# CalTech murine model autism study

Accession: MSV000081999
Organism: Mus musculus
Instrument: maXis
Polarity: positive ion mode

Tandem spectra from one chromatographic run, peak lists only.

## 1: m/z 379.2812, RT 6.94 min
- productMz=379.2803; rel=100
- productMz=377.2692; rel=22
- productMz=329.1960; rel=20
- productMz=138.1375; rel=14
- productMz=191.9662; rel=14
- productMz=311.1944; rel=14
- productMz=109.1030; rel=12
- productMz=351.2051; rel=12
- productMz=130.0537; rel=11
- productMz=195.0126; rel=11
- productMz=274.0716; rel=10
- productMz=295.0612; rel=10
- productMz=293.1785; rel=9
- productMz=362.2983; rel=9

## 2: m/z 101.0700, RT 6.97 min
- productMz=101.0718; rel=100
- productMz=97.0271; rel=38
- productMz=88.0219; rel=27
- productMz=79.0194; rel=24
- productMz=96.8541; rel=13
- productMz=89.0012; rel=11

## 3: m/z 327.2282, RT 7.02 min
- productMz=135.0840; rel=100
- productMz=307.0280; rel=95
- productMz=163.1448; rel=86
- productMz=305.2483; rel=83
- productMz=325.2607; rel=81
- productMz=247.1110; rel=76
- productMz=121.1000; rel=71
- productMz=147.1186; rel=67
- productMz=188.1121; rel=60
- productMz=289.1741; rel=60
- productMz=93.0669; rel=57
- productMz=201.1147; rel=57
- productMz=279.2177; rel=57
- productMz=165.0886; rel=52

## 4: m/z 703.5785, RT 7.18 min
- productMz=184.0722; rel=100
- productMz=703.5784; rel=21
- productMz=185.0741; rel=4
- productMz=563.9023; rel=3
- productMz=561.5216; rel=3
- productMz=421.2376; rel=3
- productMz=478.3320; rel=2

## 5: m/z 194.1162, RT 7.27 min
- productMz=194.1143; rel=100
- productMz=135.0436; rel=27
- productMz=83.0485; rel=14
- productMz=185.1034; rel=13
- productMz=136.0768; rel=11
- productMz=170.9801; rel=9
- productMz=117.0906; rel=8
- productMz=150.9353; rel=8

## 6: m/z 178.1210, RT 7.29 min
- productMz=178.1229; rel=100
- productMz=119.0479; rel=31
- productMz=98.1053; rel=8
- productMz=79.0207; rel=7
- productMz=163.0794; rel=6
- productMz=168.9653; rel=4

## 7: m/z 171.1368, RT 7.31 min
- productMz=171.1348; rel=100
- productMz=119.0067; rel=13
- productMz=154.0455; rel=11
- productMz=149.9359; rel=9
- productMz=89.9622; rel=8
- productMz=108.9598; rel=6
- productMz=125.9644; rel=5
- productMz=130.0661; rel=5

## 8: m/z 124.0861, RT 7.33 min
- productMz=124.0870; rel=100
- productMz=116.9717; rel=5

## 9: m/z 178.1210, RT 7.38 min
- productMz=178.1208; rel=100
- productMz=119.0477; rel=22
- productMz=117.9418; rel=9
- productMz=100.9989; rel=8
- productMz=121.0993; rel=6
- productMz=123.1202; rel=6
- productMz=137.0800; rel=6
- productMz=101.0831; rel=5
- productMz=125.0683; rel=4

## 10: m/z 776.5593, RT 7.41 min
- productMz=184.0731; rel=100
- productMz=776.5607; rel=60
- productMz=385.2699; rel=33
- productMz=392.2921; rel=22
- productMz=386.2784; rel=15
- productMz=635.5380; rel=10
- productMz=636.5364; rel=6
- productMz=107.0885; rel=6
- productMz=582.3027; rel=6
- productMz=774.6458; rel=5
- productMz=124.9987; rel=5
- productMz=417.2715; rel=5
- productMz=385.2360; rel=5
- productMz=307.3004; rel=5

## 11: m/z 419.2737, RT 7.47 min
- productMz=171.1385; rel=100
- productMz=419.2776; rel=26
- productMz=256.1020; rel=11
- productMz=339.2085; rel=11
- productMz=172.1420; rel=10
- productMz=328.4012; rel=10
- productMz=95.0833; rel=10
- productMz=283.0526; rel=10
- productMz=164.0200; rel=9
- productMz=212.1573; rel=9
- productMz=275.1485; rel=9
- productMz=184.0770; rel=8
- productMz=219.0917; rel=8
- productMz=171.1075; rel=8

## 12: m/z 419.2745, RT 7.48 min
- productMz=171.1381; rel=100
- productMz=419.2759; rel=97
- productMz=184.0755; rel=39
- productMz=172.1409; rel=31
- productMz=400.2548; rel=15
- productMz=369.7841; rel=13
- productMz=344.2006; rel=13
- productMz=401.2645; rel=13
- productMz=277.1001; rel=12
- productMz=196.9293; rel=12
- productMz=369.9916; rel=12
- productMz=358.2515; rel=11
- productMz=143.0835; rel=11
- productMz=308.1640; rel=9

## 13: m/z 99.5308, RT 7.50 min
- productMz=96.0075; rel=100
- productMz=98.0055; rel=89
- productMz=87.0043; rel=86
- productMz=78.9972; rel=78
- productMz=97.0112; rel=73

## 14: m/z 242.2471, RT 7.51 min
- productMz=242.2433; rel=100
- productMz=207.0231; rel=17
- productMz=191.1069; rel=16
- productMz=240.1466; rel=15
- productMz=95.0861; rel=14
- productMz=197.1188; rel=13
- productMz=115.0577; rel=13
- productMz=234.1058; rel=13
- productMz=187.0276; rel=9
- productMz=126.1283; rel=9
- productMz=223.0806; rel=8

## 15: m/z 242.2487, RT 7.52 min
- productMz=242.2465; rel=100
- productMz=83.0815; rel=8
- productMz=198.9908; rel=7
- productMz=198.1820; rel=7
- productMz=158.9862; rel=5

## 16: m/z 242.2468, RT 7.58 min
- productMz=242.2474; rel=100
- productMz=127.9838; rel=11
- productMz=228.0981; rel=7
- productMz=176.9385; rel=7
- productMz=176.9733; rel=6
- productMz=218.9820; rel=6
- productMz=139.1070; rel=6

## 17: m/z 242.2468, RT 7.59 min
- productMz=242.2459; rel=100
- productMz=125.0961; rel=8
- productMz=224.2319; rel=8
- productMz=155.9787; rel=6
- productMz=187.9980; rel=6

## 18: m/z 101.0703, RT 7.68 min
- productMz=101.0712; rel=100
- productMz=99.5355; rel=13

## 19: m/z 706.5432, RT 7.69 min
- productMz=184.0728; rel=100
- productMz=706.5386; rel=14
- productMz=703.5751; rel=11
- productMz=124.9999; rel=6
- productMz=185.0759; rel=5
- productMz=704.5831; rel=4

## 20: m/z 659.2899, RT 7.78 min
- productMz=659.2876; rel=100
- productMz=339.2237; rel=14
- productMz=295.1935; rel=11
- productMz=657.4205; rel=11
- productMz=313.2049; rel=11
- productMz=612.3256; rel=9
- productMz=184.0750; rel=8
- productMz=657.4617; rel=8
- productMz=312.1954; rel=8
- productMz=643.9445; rel=8
- productMz=331.2144; rel=7
- productMz=188.2023; rel=7
- productMz=302.0157; rel=7
- productMz=414.0511; rel=6

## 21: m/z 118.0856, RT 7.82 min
- productMz=118.0846; rel=100
- productMz=116.9711; rel=26
- productMz=117.0049; rel=9
- productMz=117.0701; rel=9

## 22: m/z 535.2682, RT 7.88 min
- productMz=535.2695; rel=100
- productMz=447.2133; rel=13
- productMz=507.2763; rel=8
- productMz=433.2084; rel=6
- productMz=397.3557; rel=6
- productMz=413.3562; rel=5
- productMz=420.2212; rel=5
- productMz=411.7762; rel=5
- productMz=434.2466; rel=5
- productMz=406.2086; rel=5
- productMz=463.3078; rel=5
- productMz=419.2313; rel=4
- productMz=479.3592; rel=4
- productMz=506.2282; rel=4

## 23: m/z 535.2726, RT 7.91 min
- productMz=535.2705; rel=100
- productMz=419.2183; rel=15
- productMz=404.2619; rel=13
- productMz=407.7572; rel=9
- productMz=506.2350; rel=9
- productMz=447.2068; rel=8
- productMz=144.0804; rel=8
- productMz=303.2333; rel=8
- productMz=334.9687; rel=8
- productMz=435.2487; rel=8
- productMz=449.2174; rel=7
- productMz=329.1995; rel=7
- productMz=410.7599; rel=7
- productMz=385.7564; rel=7

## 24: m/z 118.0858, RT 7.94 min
- productMz=118.0848; rel=100
- productMz=116.9732; rel=24
- productMz=117.9810; rel=17
- productMz=118.1094; rel=16
- productMz=117.9557; rel=7

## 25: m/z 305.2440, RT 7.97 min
- productMz=305.2458; rel=100
- productMz=131.0328; rel=12
- productMz=218.0946; rel=9
- productMz=266.1693; rel=9
- productMz=213.2365; rel=7
- productMz=247.1290; rel=7
- productMz=288.1773; rel=6
- productMz=269.2440; rel=5
- productMz=302.3572; rel=4

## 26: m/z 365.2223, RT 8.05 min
- productMz=365.2234; rel=100
- productMz=251.0801; rel=70
- productMz=252.0813; rel=24
- productMz=350.1988; rel=22
- productMz=357.2310; rel=9
- productMz=352.2076; rel=9
- productMz=339.2062; rel=8
- productMz=238.0706; rel=8
- productMz=255.1838; rel=7
- productMz=253.0934; rel=6
- productMz=358.2336; rel=5
- productMz=82.0790; rel=5
- productMz=85.1034; rel=5
- productMz=142.9908; rel=5

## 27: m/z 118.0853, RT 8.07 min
- productMz=118.0867; rel=100
- productMz=116.9707; rel=39
- productMz=117.9587; rel=5

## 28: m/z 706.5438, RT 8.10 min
- productMz=184.0721; rel=100
- productMz=706.5379; rel=18
- productMz=703.5683; rel=12
- productMz=185.0757; rel=12
- productMz=704.5770; rel=7
- productMz=124.9982; rel=4

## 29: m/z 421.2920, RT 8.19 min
- productMz=421.2891; rel=100
- productMz=339.2146; rel=19
- productMz=171.1341; rel=11
- productMz=400.2603; rel=10
- productMz=399.7802; rel=10
- productMz=408.2848; rel=8
- productMz=137.1359; rel=8
- productMz=181.0297; rel=8
- productMz=153.0539; rel=8
- productMz=341.1712; rel=8
- productMz=339.2457; rel=7
- productMz=357.2306; rel=7
- productMz=226.9494; rel=7
- productMz=419.0886; rel=7

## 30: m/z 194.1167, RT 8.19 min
- productMz=194.1191; rel=100
- productMz=135.0434; rel=42
- productMz=154.9753; rel=9
- productMz=176.9689; rel=4
